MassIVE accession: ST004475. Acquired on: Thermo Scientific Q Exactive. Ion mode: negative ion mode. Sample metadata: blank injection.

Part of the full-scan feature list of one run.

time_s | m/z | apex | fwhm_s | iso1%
1043 | 155.063 | 6.6e4 | 6 | -
1043 | 121.073 | 5.1e4 | 4 | -
1044 | 141.071 | 1.1e5 | 5 | -
1044 | 95.010 | 4.7e4 | 19 | -
1046 | 119.076 | 1.9e5 | 2 | -
1046 | 123.036 | 7.5e4 | 2 | -
1046 | 92.034 | 5.0e4 | 2 | -
1046 | 105.019 | 4.8e4 | 2 | -
1046 | 118.994 | 9.8e4 | 3 | -
1047 | 154.940 | 6.8e4 | 4 | -
1047 | 98.974 | 4.7e4 | 7 | -
1048 | 97.000 | 7.6e4 | 4 | -
1048 | 119.077 | 7.4e4 | 4 | -
1048 | 155.064 | 6.8e4 | 4 | -
1049 | 173.957 | 2.4e4 | 9 | -
1050 | 83.001 | 2.1e4 | 12 | -
1051 | 96.939 | 7.4e4 | 11 | -
1053 | 98.974 | 3.9e4 | 3 | -
1054 | 156.998 | 2.0e5 | 36 | -
1054 | 118.994 | 1.4e5 | 2 | -
1055 | 97.000 | 7.5e4 | 16 | -
1055 | 192.911 | 2.0e4 | 31 | -
1055 | 98.974 | 4.2e4 | 5 | -
1055 | 77.015 | 2.3e4 | 4 | -
1056 | 140.963 | 1.1e5 | 12 | -
1056 | 120.988 | 9.4e4 | 14 | -
1058 | 235.954 | 1.1e5 | 50 | -
1058 | 195.906 | 5.8e4 | 52 | -
1058 | 95.011 | 3.0e4 | 9 | -
1059 | 119.077 | 2.3e5 | 2 | -
1059 | 118.993 | 1.6e5 | 6 | -
1059 | 151.061 | 1.4e5 | 161 | -
1059 | 124.052 | 7.3e4 | 3 | -
1059 | 92.034 | 7.2e4 | 2 | -
1059 | 105.019 | 6.5e4 | 2 | -
1059 | 135.051 | 5.8e4 | 3 | -
1059 | 77.015 | 4.6e4 | 5 | -
1059 | 89.051 | 2.8e4 | 10 | -
1059 | 152.047 | 2.4e4 | 9 | -
1059 | 473.218 | 2.1e4 | 6 | -
1059 | 116.973 | 2.1e4 | 10 | -
1059 | 139.040 | 1.8e4 | 53 | -
1060 | 96.939 | 6.9e4 | 13 | -
1060 | 236.953 | 4.0e4 | 31 | -
1060 | 173.957 | 2.5e4 | 6 | -
1060 | 272.883 | 2.0e4 | 26 | -
1062 | 98.974 | 3.4e4 | 11 | -
1062 | 167.983 | 2.1e4 | 159 | -
1065 | 141.070 | 1.1e5 | 19 | -
1065 | 166.984 | 1.7e5 | 169 | -
1065 | 155.063 | 7.6e4 | 13 | -
1065 | 95.010 | 5.4e4 | 13 | -
1066 | 173.957 | 3.0e4 | 9 | -
1066 | 278.921 | 2.5e4 | 52 | -
1066 | 200.023 | 1.8e4 | 83 | -
1067 | 120.988 | 6.8e4 | 8 | -
1068 | 140.986 | 2.3e4 | 26 | -
1070 | 136.991 | 1.0e5 | 206 | -
1070 | 94.951 | 5.5e4 | 8 | -
1071 | 118.993 | 2.2e5 | 3 | -
1071 | 98.025 | 2.0e5 | 3 | -
1071 | 119.077 | 1.1e5 | 10 | -
1071 | 124.040 | 9.3e4 | 3 | -
1071 | 124.052 | 9.2e4 | 3 | -
1071 | 116.036 | 8.0e4 | 3 | -
1071 | 92.034 | 7.8e4 | 3 | -
1071 | 346.260 | 7.2e4 | 3 | -
1071 | 130.051 | 6.7e4 | 3 | -
1071 | 125.036 | 5.8e4 | 3 | -
1071 | 105.019 | 4.8e4 | 3 | -
1071 | 144.067 | 4.6e4 | 3 | -
1071 | 158.082 | 4.2e4 | 5 | -
1071 | 110.025 | 3.9e4 | 3 | -
1071 | 235.181 | 3.7e4 | 3 | -
1071 | 83.001 | 3.5e4 | 7 | -
1071 | 473.218 | 2.8e4 | 6 | -
1071 | 91.030 | 2.1e4 | 8 | -
1071 | 199.009 | 1.9e4 | 16 | -
1071 | 138.056 | 1.8e4 | 28 | -
1072 | 269.212 | 1.2e5 | 3 | -
1072 | 271.228 | 1.0e5 | 3 | -
1072 | 297.243 | 9.9e4 | 3 | -
1072 | 224.166 | 4.7e4 | 3 | -
1072 | 110.036 | 4.6e4 | 3 | -
1072 | 173.118 | 3.9e4 | 3 | -
1072 | 197.093 | 3.8e4 | 3 | -
1072 | 173.957 | 3.2e4 | 3 | -
1072 | 165.067 | 2.9e4 | 3 | -
1072 | 148.063 | 2.9e4 | 3 | -
1072 | 227.129 | 2.0e4 | 4 | -
1073 | 96.985 | 3.6e4 | 74 | -
1073 | 459.327 | 1.8e5 | 8 | 31
1073 | 519.348 | 7.5e4 | 8 | 44
1073 | 522.322 | 2.6e4 | 6 | -
1073 | 96.939 | 2.4e4 | 12 | -
1074 | 95.980 | 2.2e5 | 137 | -
1075 | 157.006 | 9.1e4 | 189 | -
1075 | 141.071 | 8.9e4 | 24 | -
1075 | 155.064 | 8.4e4 | 7 | -
1075 | 83.049 | 2.8e4 | 13 | -
1075 | 97.000 | 2.8e4 | 13 | -
1075 | 156.005 | 1.6e5 | 191 | -
1075 | 118.994 | 6.1e4 | 15 | -
1076 | 227.005 | 5.3e4 | 170 | -
1076 | 173.957 | 3.5e4 | 6 | -
1077 | 96.977 | 1.4e5 | 135 | -
1077 | 154.947 | 1.0e5 | 103 | -
1077 | 141.070 | 5.5e4 | 5 | -
1077 | 174.955 | 2.3e4 | 70 | -
1080 | 140.964 | 8.8e4 | 10 | -
1080 | 154.940 | 8.0e4 | 10 | -
1080 | 94.951 | 6.3e4 | 15 | -
1080 | 232.979 | 5.3e4 | 74 | -
1080 | 196.994 | 5.8e4 | 41 | -
1080 | 181.035 | 2.4e4 | 89 | -
1081 | 123.036 | 1.9e4 | 23 | -
1084 | 76.970 | 1.5e5 | 137 | -
1084 | 430.390 | 1.5e5 | 18 | 26
1084 | 173.957 | 3.4e4 | 6 | -
1085 | 402.359 | 6.7e4 | 13 | -
1085 | 155.063 | 6.4e4 | 6 | -
1087 | 140.964 | 7.1e4 | 12 | -
1087 | 154.941 | 6.5e4 | 9 | -
1087 | 118.994 | 4.7e4 | 9 | -
1088 | 340.924 | 4.2e4 | 110 | 25
1089 | 180.038 | 3.5e4 | 145 | -
1089 | 301.932 | 2.3e4 | 70 | -
1089 | 95.010 | 4.5e4 | 4 | -
1089 | 119.077 | 4.5e4 | 4 | -
1089 | 173.957 | 2.3e4 | 4 | -
1092 | 198.954 | 1.3e5 | 101 | -
1095 | 121.031 | 2.3e5 | 15 | -
1095 | 258.975 | 2.1e4 | 95 | -
1098 | 276.932 | 6.5e4 | 102 | -
1098 | 83.001 | 2.2e4 | 10 | -
1098 | 380.905 | 1.9e4 | 72 | -
1098 | 157.976 | 3.2e4 | 72 | -
1098 | 304.994 | 1.8e4 | 99 | -
1101 | 140.963 | 7.3e4 | 13 | -
1101 | 154.940 | 6.2e4 | 13 | -
1101 | 118.993 | 4.5e4 | 13 | -
1101 | 120.988 | 3.9e4 | 15 | -
1101 | 83.001 | 3.4e4 | 36 | -
1102 | 339.928 | 1.8e4 | 56 | -
1106 | 94.951 | 4.5e4 | 5 | -
1107 | 141.070 | 6.4e4 | 3 | -
1107 | 155.063 | 5.8e4 | 3 | -
1107 | 279.961 | 2.3e4 | 75 | -
1108 | 302.928 | 4.1e4 | 78 | -
1109 | 83.049 | 3.2e4 | 20 | -
1111 | 241.001 | 2.7e4 | 93 | -
1111 | 173.957 | 2.1e4 | 51 | -
1112 | 140.964 | 6.2e4 | 13 | -
1112 | 154.940 | 5.6e4 | 28 | -
1112 | 94.951 | 4.6e4 | 24 | -
1112 | 118.994 | 3.3e4 | 19 | -
1113 | 298.914 | 3.8e4 | 90 | -
1113 | 164.984 | 2.4e4 | 66 | -
1114 | 140.963 | 5.7e4 | 8 | -
1116 | 248.973 | 5.2e4 | 63 | -
1116 | 83.050 | 2.5e4 | 10 | -
1117 | 222.991 | 1.9e4 | 83 | -
1119 | 343.899 | 2.1e4 | 65 | -
1121 | 155.063 | 5.4e4 | 27 | -
1125 | 83.001 | 4.1e4 | 22 | -
1125 | 118.994 | 3.0e4 | 11 | -
1126 | 197.958 | 3.1e4 | 100 | -
1127 | 141.071 | 5.8e4 | 13 | -
1127 | 94.951 | 3.8e4 | 15 | -
1133 | 242.961 | 2.6e4 | 88 | -
1136 | 83.001 | 4.4e4 | 15 | -
1136 | 253.217 | 1.9e4 | 94 | -
1137 | 159.939 | 1.9e4 | 114 | -
1137 | 141.070 | 6.3e4 | 22 | -
1139 | 140.963 | 6.3e4 | 9 | -
1139 | 154.940 | 4.4e4 | 12 | -
1139 | 155.064 | 3.7e4 | 4 | -
1139 | 95.011 | 3.0e4 | 4 | -
1140 | 83.050 | 3.3e4 | 6 | -
1144 | 320.895 | 2.0e4 | 110 | -
1148 | 254.961 | 2.0e4 | 116 | -
1152 | 140.963 | 7.3e4 | 9 | -
1152 | 118.993 | 3.0e4 | 20 | -
1157 | 83.001 | 3.6e4 | 5 | -
1157 | 154.941 | 3.0e4 | 5 | -
1157 | 94.951 | 2.3e4 | 5 | -
1158 | 168.013 | 1.9e4 | 91 | -
1160 | 140.964 | 7.7e4 | 9 | -
1160 | 83.001 | 4.4e4 | 12 | -
1160 | 118.993 | 3.3e4 | 19 | -
1166 | 141.071 | 8.2e4 | 9 | -
1166 | 83.049 | 4.3e4 | 22 | -
1169 | 94.951 | 2.4e4 | 13 | -
1172 | 141.070 | 8.2e4 | 3 | -
1181 | 118.994 | 2.9e4 | 6 | -
1183 | 140.963 | 6.2e4 | 4 | -
1185 | 140.963 | 9.1e4 | 4 | -
1189 | 141.070 | 9.5e4 | 4 | -
1189 | 119.077 | 3.3e4 | 6 | -
1191 | 140.963 | 1.0e5 | 11 | -
1191 | 83.001 | 4.5e4 | 11 | -
1192 | 83.050 | 2.8e4 | 6 | -
1192 | 119.077 | 1.8e4 | 3 | -
